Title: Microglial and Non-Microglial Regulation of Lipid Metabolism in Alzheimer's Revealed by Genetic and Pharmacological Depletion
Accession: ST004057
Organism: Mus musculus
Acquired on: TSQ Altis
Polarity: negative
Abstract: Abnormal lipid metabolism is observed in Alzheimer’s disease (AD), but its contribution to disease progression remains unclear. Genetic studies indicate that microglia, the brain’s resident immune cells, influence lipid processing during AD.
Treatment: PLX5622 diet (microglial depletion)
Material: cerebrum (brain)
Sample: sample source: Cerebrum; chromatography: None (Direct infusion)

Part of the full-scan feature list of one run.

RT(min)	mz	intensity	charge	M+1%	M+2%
0.42	982.8	5.2e4	-	-	-
0.42	858.9	4.8e4	-	-	-
0.42	852.2	4.6e4	-	-	-
0.42	940.8	4.4e4	-	-	-
0.42	905.8	4.4e4	-	-	-
0.42	603.3	4.1e4	-	-	-
0.42	771.0	3.8e4	-	-	-
0.42	895.8	3.5e4	-	-	-
0.42	690.6	3.5e4	1	68	-
0.42	897.8	3.1e4	-	-	-
0.42	784.1	2.9e4	-	-	-
0.43	860.2	5.3e4	-	-	-
0.43	915.3	4.9e4	-	-	-
0.43	871.2	4.3e4	-	-	-
0.43	903.4	4.2e4	-	-	-
0.43	936.0	4.1e4	-	-	-
0.43	707.2	4.1e4	-	-	-
0.43	868.2	3.9e4	-	-	-
0.43	934.6	3.6e4	-	-	-
0.43	953.9	3.4e4	-	-	-
0.43	644.1	2.6e4	-	-	-
0.43	665.8	2.6e4	-	-	-
0.44	918.3	4.8e4	-	-	-
0.44	925.4	4.7e4	-	-	-
0.44	941.3	4.7e4	-	-	-
0.44	952.4	4.7e4	-	-	-
0.44	876.1	4.5e4	-	-	-
0.44	877.6	4.5e4	-	-	-
0.44	944.7	4.3e4	-	-	-
0.44	803.8	4.1e4	-	-	-
0.44	975.6	4.0e4	1	87	-
0.44	752.2	4.0e4	-	-	-
0.44	962.5	4.0e4	-	-	-
0.44	703.4	3.8e4	-	-	-
0.44	939.1	3.6e4	-	-	-
0.44	604.4	3.5e4	-	-	-
0.44	801.8	3.2e4	-	-	-
0.44	879.1	3.2e4	-	-	-
0.44	982.4	3.0e4	-	-	-
0.44	885.0	2.9e4	-	-	-
0.44	844.0	2.5e4	-	-	-
0.46	799.5	5.6e4	-	-	-
0.46	993.5	5.6e4	-	-	-
0.46	893.9	5.0e4	-	-	-
0.46	957.1	4.8e4	1	97	-
0.46	899.5	4.8e4	-	-	-
0.46	971.4	4.5e4	-	-	-
0.46	999.4	4.4e4	-	-	-
0.46	989.3	4.4e4	1	80	-
0.46	914.3	4.3e4	-	-	-
0.46	870.4	4.1e4	-	-	-
0.46	997.5	3.7e4	-	-	-
0.46	898.7	3.2e4	-	-	-
0.46	973.4	3.1e4	-	-	-
0.46	692.3	3.0e4	-	-	-
0.46	698.9	2.7e4	-	-	-
0.46	913.8	2.6e4	-	-	-
0.46	640.2	2.5e4	-	-	-
0.47	907.3	6.3e4	-	-	-
0.47	967.7	5.9e4	1	81	-
0.47	705.3	5.4e4	-	-	-
0.47	700.4	5.1e4	-	-	-
0.47	634.4	4.5e4	-	-	-
0.47	960.7	4.4e4	-	-	-
0.47	979.4	4.4e4	-	-	-
0.47	662.2	3.9e4	-	-	-
0.47	873.0	3.7e4	-	-	-
0.47	934.2	3.7e4	-	-	-
0.47	661.4	3.5e4	-	-	-
0.47	830.0	3.2e4	-	-	-
0.47	670.3	3.0e4	-	-	-
0.47	917.8	2.8e4	-	-	-
0.47	624.5	2.7e4	-	-	-
0.47	644.3	2.6e4	-	-	-
0.47	696.9	2.2e4	-	-	-
0.47	654.4	2.2e4	-	-	-
0.47	856.1	2.1e4	-	-	-
0.48	839.8	5.2e4	-	-	-
0.48	953.4	4.5e4	-	-	-
0.48	622.4	3.1e4	-	-	-
0.48	635.5	3.0e4	-	-	-
0.48	676.5	2.6e4	-	-	-
0.48	717.9	1.0e4	-	-	-
0.50	893.6	7.1e4	-	-	-
0.50	739.0	4.4e4	-	-	-
0.50	901.9	3.4e4	-	-	-
0.50	668.2	2.6e4	-	-	-
0.50	611.5	1.9e4	-	-	-
0.51	922.8	3.3e4	-	-	-
0.52	690.0	2.3e4	-	-	-
0.54	620.1	5.8e4	-	-	-
0.54	866.3	4.4e4	-	-	-
0.54	932.9	2.7e4	-	-	-
0.54	628.2	1.6e4	-	-	-
0.55	835.6	1.3e6	-	-	-
0.55	678.5	9.8e5	1	29	6
0.55	875.9	3.8e4	-	-	-
0.55	757.7	3.8e4	-	-	-
0.55	753.6	3.7e4	-	-	-
0.55	731.6	3.6e4	-	-	-
0.55	644.6	3.2e4	-	-	-
0.55	719.0	2.1e4	-	-	-
0.55	604.9	1.3e4	-	-	-
0.56	929.0	4.8e4	-	-	-
0.56	920.2	3.9e4	-	-	-
0.56	923.1	3.7e4	-	-	-
0.56	937.9	2.7e4	-	-	-
0.56	985.6	2.5e4	-	-	-
0.56	666.7	8.2e3	-	-	-
0.58	995.5	3.3e4	1	86	-
0.58	994.0	2.8e4	-	-	-
0.58	971.6	2.7e4	-	-	-
0.59	978.6	4.9e4	-	-	-
0.59	997.1	4.6e4	-	-	-
0.59	782.1	2.9e4	-	-	-
0.59	623.7	2.6e4	-	-	-
0.59	968.0	2.3e4	-	-	-
0.60	806.0	4.9e4	-	-	-
0.60	922.3	4.1e4	-	-	-
0.60	960.2	3.0e4	-	-	-
0.60	652.3	2.6e4	-	-	-
0.62	992.7	5.2e4	-	-	-
0.62	618.3	4.7e4	-	-	-
0.62	991.5	3.8e4	-	-	-
0.62	935.5	3.8e4	-	-	-
0.62	969.0	3.3e4	-	-	-
0.62	961.4	3.3e4	-	-	-
0.63	787.5	8.1e4	-	-	-
0.63	924.4	5.5e4	-	-	-
0.63	898.6	4.5e4	-	-	-
0.63	950.2	3.7e4	-	-	-
0.63	666.3	3.5e4	-	-	-
0.63	939.9	2.7e4	-	-	-
0.63	638.5	2.2e4	-	-	-
0.64	871.5	4.0e4	-	-	-
0.64	954.9	2.9e4	-	-	-
0.66	737.2	6.3e4	-	-	-
0.66	854.6	4.9e4	-	-	-
0.66	958.0	4.1e4	-	-	-
0.66	645.2	3.6e4	-	-	-
0.67	856.7	6.3e4	-	-	-
0.67	946.7	4.3e4	-	-	-
0.67	995.9	4.1e4	-	-	-
0.67	930.7	4.0e4	-	-	-
0.67	925.8	3.4e4	-	-	-
0.67	697.2	3.3e4	-	-	-
0.67	621.8	1.4e4	-	-	-
0.68	736.4	6.5e4	-	-	-
0.68	901.5	5.4e4	-	-	-
0.68	853.4	4.9e4	-	-	-
0.68	919.6	4.6e4	-	-	-
0.68	980.8	4.1e4	-	-	-
0.70	619.5	1.2e5	-	-	-
0.70	856.1	4.8e4	-	-	-
0.70	692.8	4.3e4	-	-	-
0.70	855.2	3.7e4	-	-	-
0.70	927.7	3.3e4	-	-	-
0.70	648.7	3.3e4	1	60	-
0.71	617.3	4.5e4	-	-	-
0.71	950.9	4.2e4	-	-	-
0.71	942.1	3.0e4	-	-	-
0.71	626.6	2.0e4	-	-	-
0.72	942.6	4.2e4	-	-	-
0.72	713.9	3.6e4	-	-	-
0.72	917.2	2.7e4	-	-	-
0.72	652.2	2.1e4	-	-	-
0.74	787.8	8.3e4	-	-	-
0.74	904.8	5.0e4	-	-	-
0.74	786.0	4.4e4	-	-	-
0.74	982.8	4.1e4	-	-	-
0.74	973.8	3.9e4	-	-	-
0.74	953.3	3.5e4	-	-	-
0.74	984.4	3.4e4	-	-	-
0.74	980.5	2.8e4	-	-	-
0.74	628.0	1.9e4	-	-	-
0.75	859.6	6.0e4	-	-	-
0.75	918.8	4.5e4	-	-	-
0.75	665.4	3.7e4	-	-	-
0.75	964.1	3.5e4	-	-	-
0.75	618.6	3.4e4	-	-	-
0.75	637.6	2.8e4	-	-	-
0.75	991.9	2.7e4	-	-	-
0.76	975.2	4.0e4	-	-	-
0.76	982.0	3.3e4	-	-	-
0.78	705.8	4.5e4	-	-	-
0.78	972.8	3.3e4	-	-	-
0.78	956.1	2.5e4	-	-	-
0.79	924.9	4.0e4	-	-	-
0.79	715.9	3.6e4	-	-	-
0.79	931.1	3.5e4	-	-	-
0.79	926.4	3.1e4	-	-	-
0.80	989.5	3.7e4	-	-	-
0.80	932.6	3.3e4	-	-	-
0.80	870.0	2.9e4	-	-	-
0.80	971.9	2.6e4	-	-	-
0.80	625.6	1.9e4	-	-	-
0.82	902.8	4.4e4	-	-	-
0.82	941.6	4.3e4	-	-	-
0.82	984.9	4.1e4	-	-	-
0.82	697.3	3.0e4	-	-	-
0.82	902.0	2.7e4	-	-	-
0.82	898.2	2.7e4	-	-	-
0.83	940.3	3.8e4	-	-	-
0.84	952.4	3.7e4	-	-	-
0.84	667.8	1.9e4	-	-	-
0.86	683.5	6.0e4	-	-	-
0.86	897.6	5.1e4	-	-	-
0.86	955.6	4.3e4	-	-	-
0.87	995.5	3.2e4	-	-	-
0.87	933.1	3.2e4	-	-	-
0.87	985.3	3.1e4	-	-	-
0.88	871.9	5.4e4	-	-	-
0.88	953.7	3.7e4	-	-	-
0.88	976.1	3.3e4	1	88	-
0.88	969.0	2.5e4	-	-	-
0.90	904.3	5.2e4	-	-	-
0.90	631.2	3.7e4	-	-	-
0.90	926.0	2.4e4	-	-	-
0.91	871.0	4.7e4	-	-	-
0.91	957.7	3.6e4	-	-	-
0.91	973.2	3.1e4	-	-	-
0.92	829.5	4.0e4	-	-	-
0.92	662.4	2.8e4	-	-	-
0.92	967.2	2.7e4	-	-	-
0.94	911.3	4.3e4	-	-	-
